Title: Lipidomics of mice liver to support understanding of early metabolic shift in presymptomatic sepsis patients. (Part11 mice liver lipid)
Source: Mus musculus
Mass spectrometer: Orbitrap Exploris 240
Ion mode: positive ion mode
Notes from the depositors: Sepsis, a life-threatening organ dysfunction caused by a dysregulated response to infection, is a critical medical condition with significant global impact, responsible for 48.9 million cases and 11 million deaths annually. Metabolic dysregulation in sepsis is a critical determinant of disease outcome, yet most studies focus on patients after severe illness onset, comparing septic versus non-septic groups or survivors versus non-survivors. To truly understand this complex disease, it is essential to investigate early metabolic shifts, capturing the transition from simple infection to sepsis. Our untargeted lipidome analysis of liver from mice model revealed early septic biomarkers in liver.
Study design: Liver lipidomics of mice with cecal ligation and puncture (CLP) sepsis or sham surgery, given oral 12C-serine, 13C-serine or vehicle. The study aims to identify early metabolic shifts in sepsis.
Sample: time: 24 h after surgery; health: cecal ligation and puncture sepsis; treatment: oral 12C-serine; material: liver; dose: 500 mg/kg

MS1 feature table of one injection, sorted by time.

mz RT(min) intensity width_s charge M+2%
1204.276 10.42 2.9e5 5 - -
350.254 10.42 2.4e5 14 - -
1190.780 10.42 2.1e5 6 - -
858.515 10.42 2.0e5 9 - -
396.332 10.42 1.7e5 7 - -
1182.294 10.43 6.6e5 7 2 -
783.571 10.43 5.3e5 10 - -
713.590 10.43 3.5e5 7 - -
227.449 10.43 2.8e5 9 - -
297.083 10.43 2.2e5 18 - -
556.442 10.43 1.9e5 7 - -
771.631 10.44 1.1e6 8 1 -
627.533 10.44 9.2e5 10 1 -
875.493 10.44 4.7e5 18 - -
337.274 10.44 4.5e5 8 - -
827.628 10.44 3.8e5 10 1 -
824.474 10.44 3.4e5 8 - -
785.589 10.44 3.2e5 12 - -
609.561 10.44 2.6e5 5 - -
726.604 10.44 2.5e5 7 - -
868.480 10.44 2.3e5 6 - -
634.538 10.44 2.2e5 7 - -
1171.299 10.45 1.1e6 9 2 -
808.509 10.45 7.0e5 10 - -
573.488 10.45 6.1e5 10 - -
1164.308 10.45 3.0e5 9 2 -
1000.288 10.45 2.6e5 10 - -
842.475 10.45 2.5e5 17 - -
1201.269 10.45 2.3e5 5 - -
202.072 10.45 1.8e5 5 - -
223.064 10.45 1.7e5 81 - -
782.566 10.46 9.9e5 11 - -
203.086 10.46 7.7e5 13 - -
1183.798 10.46 3.9e5 12 - -
838.521 10.46 2.3e5 13 - -
764.534 10.46 2.2e5 10 - -
338.342 10.46 1.7e5 17 - -
768.672 10.47 8.1e5 10 1 -
836.530 10.47 4.6e5 10 - -
388.254 10.47 2.8e5 14 - -
1431.000 10.48 9.1e5 7 1 50
778.588 10.48 5.2e5 8 - -
1202.271 10.48 3.2e5 9 - -
1270.968 10.48 3.0e5 5 - -
1204.775 10.48 2.8e5 6 - -
311.258 10.48 2.4e5 12 - -
629.423 10.48 2.3e5 10 - -
796.622 10.50 9.5e5 10 - -
721.507 10.50 4.7e5 12 - -
236.168 10.50 4.1e5 18 - -
748.543 10.50 3.1e5 9 - -
854.515 10.50 2.7e5 10 - -
283.175 10.50 2.0e5 24 - -
521.326 10.50 1.8e5 7 - -
848.507 10.51 5.5e5 9 - -
1275.926 10.51 5.4e5 6 - -
685.398 10.51 2.3e5 3 - -
1034.679 10.51 1.4e5 8 - -
812.518 10.52 1.2e6 17 1 23
874.486 10.52 9.7e5 17 - -
936.460 10.52 4.4e5 16 - -
694.496 10.53 1.3e6 9 1 -
797.625 10.53 4.4e5 10 - -
766.537 10.53 3.6e5 16 - -
942.477 10.53 3.2e5 17 - -
880.505 10.53 2.6e5 5 - -
1384.972 10.53 2.1e5 5 1 -
1403.005 10.53 2.1e5 5 - -
354.285 10.53 1.5e5 11 - -
445.120 10.53 1.3e5 37 - -
816.549 10.54 4.2e5 9 - -
1276.928 10.54 3.7e5 5 - -
849.508 10.54 3.0e5 9 - -
222.113 10.54 2.6e5 70 - -
821.627 10.54 2.3e5 12 - -
553.407 10.54 2.0e5 5 - -
628.194 10.54 1.9e5 9 - -
608.386 10.54 1.9e5 4 - -
394.317 10.54 1.7e5 6 - -
225.132 10.54 1.6e5 75 - -
1348.886 10.55 1.9e5 6 - -
387.215 10.55 1.5e5 8 - -
371.241 10.56 8.1e5 10 1 -
1370.956 10.56 6.7e5 8 1 47
228.105 10.56 2.6e5 113 - -
696.505 10.56 2.1e5 5 - -
779.594 10.56 1.7e5 5 - -
712.522 10.56 1.6e5 7 - -
844.474 10.56 1.6e5 3 - -
227.175 10.56 1.2e5 62 - -
851.521 10.57 1.7e5 7 - -
238.099 10.57 1.4e5 70 - -
703.414 10.58 8.4e5 9 1 -
537.535 10.58 1.9e5 10 1 -
864.459 10.58 1.4e5 5 - -
463.131 10.58 1.4e5 13 - -
820.622 10.59 3.9e5 19 - -
926.445 10.59 1.4e5 5 - -
832.514 10.59 1.4e5 9 - -
540.451 10.60 3.1e5 11 1 -
562.518 10.62 3.6e5 10 1 -
540.535 10.63 1.0e6 12 - -
613.625 10.64 1.5e5 12 1 -
541.538 10.67 3.5e5 11 - -
214.918 10.69 2.5e5 151 - -
791.614 10.73 1.3e5 21 - -
824.616 10.78 7.0e5 22 - -
864.638 10.78 1.3e5 5 - -
777.234 10.78 1.1e5 7 - -
245.100 10.80 1.4e5 49 - -
704.516 10.81 1.3e5 6 1 -
333.300 10.81 1.1e5 27 - -
825.619 10.82 3.9e5 21 1 -
629.454 10.83 6.6e5 12 1 16
706.579 10.83 4.1e5 10 - -
822.637 10.83 3.8e5 11 1 -
862.631 10.83 2.3e5 19 - -
769.455 10.83 1.7e5 11 - -
1271.975 10.83 1.5e5 7 - -
212.143 10.83 1.3e5 33 - -
608.525 10.84 1.3e6 9 1 15
613.481 10.84 1.3e6 10 1 14
660.556 10.84 7.9e5 7 - -
701.465 10.84 3.4e5 10 1 -
856.507 10.84 1.5e5 13 - -
1301.944 10.84 1.2e5 9 - -
705.584 10.84 1.2e5 10 - -
742.574 10.84 1.2e5 11 - -
661.554 10.85 7.5e5 11 - -
784.583 10.85 4.6e5 4 1 -
1229.987 10.85 3.9e5 9 1 42
678.549 10.85 3.8e5 5 1 -
789.523 10.85 3.2e5 14 - -
762.590 10.85 3.2e5 4 - -
650.572 10.85 2.1e5 11 - -
783.572 10.85 1.9e5 11 - -
742.537 10.85 1.8e5 5 - -
716.521 10.85 1.3e5 8 - -
701.526 10.85 1.3e5 12 - -
786.553 10.85 1.3e5 8 - -
371.240 10.86 7.6e5 14 - -
648.556 10.86 6.3e5 9 - -
337.273 10.86 5.8e5 8 1 -
603.535 10.86 3.5e5 9 1 -
804.492 10.86 3.0e5 17 - -
203.086 10.86 2.6e5 10 - -
707.583 10.86 1.6e5 10 - -
587.367 10.86 1.4e5 13 - -
1272.980 10.86 1.4e5 7 - -
499.313 10.86 1.3e5 9 - -
202.078 10.87 1.4e6 10 - -
1488.100 10.87 1.1e6 7 1 45
850.489 10.87 6.1e5 14 - -
699.478 10.87 2.6e5 10 1 -
896.569 10.87 1.9e5 11 - -
297.083 10.87 1.8e5 13 - -
425.786 10.87 1.6e5 7 - -
980.446 10.87 1.6e5 12 - -
553.408 10.87 1.6e5 13 - -
843.471 10.87 1.5e5 12 - -
1300.011 10.87 1.4e5 5 - -
859.600 10.87 1.1e5 8 - -
828.506 10.88 8.8e5 11 1 17
599.502 10.88 5.2e5 9 1 -
683.503 10.88 3.4e5 9 1 -
763.527 10.88 2.0e5 9 2 -
702.215 10.88 1.8e5 12 - -
656.401 10.88 1.7e5 11 - -
863.634 10.88 1.7e5 17 - -
1451.107 10.88 1.6e5 7 - -
886.485 10.88 1.5e5 12 - -
817.643 10.89 7.0e5 10 1 17
782.504 10.89 6.3e5 11 - -
675.567 10.89 3.9e5 14 - -
649.560 10.89 3.2e5 10 - -
918.473 10.89 2.5e5 14 - -
1452.108 10.89 2.4e5 5 - -
882.506 10.89 1.5e5 10 - -
902.449 10.89 1.5e5 9 - -
394.316 10.89 1.4e5 13 - -
469.296 10.89 1.4e5 10 - -
543.341 10.89 1.2e5 14 - -
803.627 10.89 1.2e5 9 - -
788.518 10.90 7.8e5 12 - -
794.607 10.90 6.0e5 9 1 -
850.571 10.90 3.8e5 9 - -
912.457 10.90 2.5e5 12 1 -
797.655 10.90 1.9e5 10 - -
858.598 10.90 1.8e5 11 - -
710.395 10.90 1.6e5 15 - -
992.741 10.90 1.3e5 14 - -
849.517 10.90 1.3e5 4 - -
814.525 10.90 1.2e5 15 - -
753.563 10.92 5.8e5 11 1 -
203.081 10.92 2.2e5 6 - -
818.479 10.92 1.7e5 11 - -
840.458 10.92 1.4e5 13 - -
880.469 10.92 1.3e5 12 - -
836.513 10.92 1.2e5 3 - -
654.333 10.92 1.2e5 8 - -
